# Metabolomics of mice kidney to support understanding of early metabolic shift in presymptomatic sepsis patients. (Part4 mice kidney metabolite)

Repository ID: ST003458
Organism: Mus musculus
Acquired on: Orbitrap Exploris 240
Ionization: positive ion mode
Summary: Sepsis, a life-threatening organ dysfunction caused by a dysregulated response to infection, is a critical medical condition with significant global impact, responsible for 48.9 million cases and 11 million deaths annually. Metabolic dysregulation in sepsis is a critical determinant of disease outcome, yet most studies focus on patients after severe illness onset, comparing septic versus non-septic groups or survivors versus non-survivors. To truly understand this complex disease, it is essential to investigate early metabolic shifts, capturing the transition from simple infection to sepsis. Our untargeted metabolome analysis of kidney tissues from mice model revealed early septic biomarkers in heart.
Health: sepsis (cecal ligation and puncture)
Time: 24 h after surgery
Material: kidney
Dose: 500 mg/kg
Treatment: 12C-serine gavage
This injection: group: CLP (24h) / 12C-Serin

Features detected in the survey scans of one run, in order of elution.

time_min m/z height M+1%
2.69 86.096 2.0e5 -
2.69 172.097 1.9e5 9
2.70 200.128 1.9e5 11
2.71 146.118 2.0e5 -
2.72 304.162 2.7e5 14
2.74 88.076 2.3e5 -
2.74 74.096 2.1e5 -
2.75 229.155 1.0e6 12
2.79 269.161 9.8e5 13
2.79 176.055 1.9e5 -
2.80 118.086 9.0e5 -
2.80 158.045 2.1e5 -
2.82 89.964 6.5e5 -
2.82 309.138 6.2e5 15
2.82 188.074 3.8e5 6
2.84 85.028 2.8e5 9
2.85 146.092 2.6e5 -
2.86 150.076 1.6e6 5
2.86 115.039 6.9e5 5
2.86 85.028 5.3e5 5
2.86 73.028 3.3e5 -
2.86 182.102 2.5e5 6
2.86 97.028 1.9e5 -
2.89 248.124 2.6e5 11
2.92 118.086 9.0e5 -
2.96 89.964 6.8e5 -
3.02 89.964 7.4e5 -
3.02 166.086 4.4e5 -
3.04 117.959 1.4e6 -
3.06 72.081 3.6e5 5
3.09 74.096 2.1e5 -
3.11 117.959 1.4e6 -
3.12 204.087 6.4e5 10
3.12 186.076 2.7e5 8
3.18 76.039 1.1e6 3
3.18 212.113 6.4e5 7
3.18 163.060 4.4e5 6
3.18 217.068 4.3e5 7
3.19 118.086 8.8e5 -
3.19 144.065 7.9e5 7
3.19 184.058 5.9e5 7
3.21 76.039 1.2e6 3
3.27 306.159 3.6e5 11
3.31 203.139 6.7e5 9
3.31 191.103 6.4e5 7
3.32 118.086 8.7e5 -
3.35 278.117 3.6e5 9
3.35 112.050 3.3e5 5
3.36 89.964 7.3e5 -
3.38 251.106 5.2e5 8
3.45 117.959 1.5e6 -
3.45 89.964 7.4e5 -
3.50 246.145 6.0e5 11
3.54 201.087 3.2e5 9
3.55 205.118 1.9e5 12
3.56 89.964 7.3e5 -
3.56 175.108 6.3e5 8
3.56 72.081 2.4e5 -
3.57 118.086 8.7e5 -
3.66 145.134 2.6e5 9
3.69 136.062 1.4e6 5
3.70 135.969 3.8e5 -
3.70 317.193 2.4e5 11
3.76 118.086 8.5e5 -
3.79 246.145 1.2e6 10
3.79 132.102 8.3e5 -
3.79 86.096 7.6e5 -
3.82 351.159 2.4e5 17
3.84 232.027 4.5e5 6
3.85 69.070 3.3e5 4
3.86 116.107 6.5e5 7
3.87 247.140 2.2e5 11
3.91 218.139 1.3e6 10
3.91 74.096 2.0e5 -
3.92 69.045 4.5e5 -
3.95 89.964 8.0e5 -
3.95 264.873 2.8e5 -
3.95 263.889 2.2e5 -
3.96 117.959 1.5e6 -
3.96 118.086 9.7e5 -
3.96 176.972 2.2e5 -
3.96 232.129 2.0e5 11
4.00 290.182 2.1e5 13
4.03 242.089 5.0e5 7
4.04 118.086 1.0e6 -
4.04 189.123 1.0e6 8
4.05 95.153 1.1e6 -
4.05 191.103 3.3e5 9
4.07 140.152 2.3e5 -
4.07 88.076 2.0e5 -
4.09 74.096 1.9e5 -
4.10 117.959 1.4e6 -
4.11 150.055 1.2e6 9
4.11 118.086 1.2e6 -
4.11 88.076 1.9e5 -
4.11 162.956 1.9e5 -
4.13 168.065 1.1e6 9
4.13 69.045 5.5e5 4
4.14 117.959 1.3e6 -
4.17 80.049 8.2e5 -
4.19 345.225 5.3e5 14
4.20 87.100 1.2e6 3
4.20 232.027 1.1e6 8
4.20 317.116 6.6e5 14
4.20 448.210 6.2e5 21
4.20 447.203 6.1e5 -
4.20 578.297 3.9e5 28
4.20 363.121 3.6e5 18
4.20 763.311 3.5e5 68
4.20 502.130 2.6e5 55
4.20 894.407 2.2e5 50
4.20 154.084 2.1e5 -
4.21 317.182 2.1e5 19
4.22 221.095 6.2e5 8
4.22 74.096 3.3e5 -
4.23 118.086 8.1e5 -
4.23 237.090 3.0e5 -
4.24 246.079 4.3e5 -
4.24 190.119 2.4e5 -
4.25 117.959 1.2e6 -
4.25 69.045 4.7e5 -
4.25 74.096 4.1e5 6
4.26 268.141 6.7e5 14
4.28 355.173 2.0e5 -
4.29 138.043 9.1e5 5
4.29 175.002 6.7e5 6
4.29 90.055 5.5e5 -
4.29 236.971 3.6e5 -
4.29 132.065 2.3e5 -
4.29 522.327 2.3e5 -
4.30 208.640 3.8e5 -
4.30 331.209 2.2e5 -
4.31 232.129 1.5e6 10
4.32 382.717 7.7e5 35
4.32 335.006 4.6e5 11
4.32 351.159 4.0e5 13
4.32 243.145 2.0e5 -
4.33 118.086 1.0e6 -
4.36 319.140 2.8e5 -
4.36 503.283 2.4e5 -
4.37 345.250 2.0e5 -
4.38 167.091 5.7e5 8
4.38 152.107 4.5e5 9
4.38 146.118 4.2e5 -
4.38 206.048 2.2e5 -
4.38 184.061 2.0e5 -
4.39 112.051 9.8e5 -
4.39 262.129 5.1e5 -
4.39 202.071 3.9e5 -
4.39 208.072 2.6e5 -
4.39 248.064 2.4e5 -
4.39 347.664 2.0e5 -
4.40 246.145 1.5e6 9
4.40 403.230 8.5e5 -
4.40 189.073 8.4e5 7
4.40 132.102 6.5e5 -
4.40 230.102 5.3e5 -
4.40 228.134 4.8e5 12
4.40 269.113 4.5e5 -
4.40 264.101 4.4e5 -
4.40 229.118 4.2e5 -
4.40 162.058 3.1e5 -
4.40 201.123 2.8e5 -
4.40 347.229 2.5e5 -
4.40 241.116 2.2e5 -
4.42 147.044 8.1e5 9
4.42 318.120 5.7e5 15
4.42 217.118 5.1e5 13
4.42 282.006 5.1e5 11
4.42 119.049 4.5e5 -
4.42 204.063 4.2e5 -
4.42 319.161 3.9e5 -
4.42 227.102 2.6e5 14
4.43 289.151 5.2e5 -
4.43 388.255 2.5e5 -
4.43 372.213 2.1e5 -
4.44 205.118 8.4e5 9
4.44 187.108 5.0e5 -
4.44 134.081 2.5e5 -
4.45 207.080 8.4e5 -
4.45 233.113 4.1e5 -
4.45 239.248 2.4e5 -
4.46 202.119 1.5e6 8
4.46 104.053 4.5e5 -
4.47 310.176 1.1e6 16
4.47 508.796 6.1e5 46
4.47 290.182 6.0e5 -
4.47 304.139 5.3e5 -
4.47 69.045 5.1e5 -
4.47 318.177 3.6e5 -
4.49 204.087 9.6e5 -
4.49 236.113 5.8e5 -
4.49 186.076 3.3e5 -
4.49 323.154 2.0e5 -
4.50 89.964 3.9e5 -
4.50 260.197 3.8e5 -
4.50 336.711 2.3e5 -
4.50 74.060 2.3e5 -
4.50 281.519 2.3e5 -
4.50 208.064 2.0e5 -
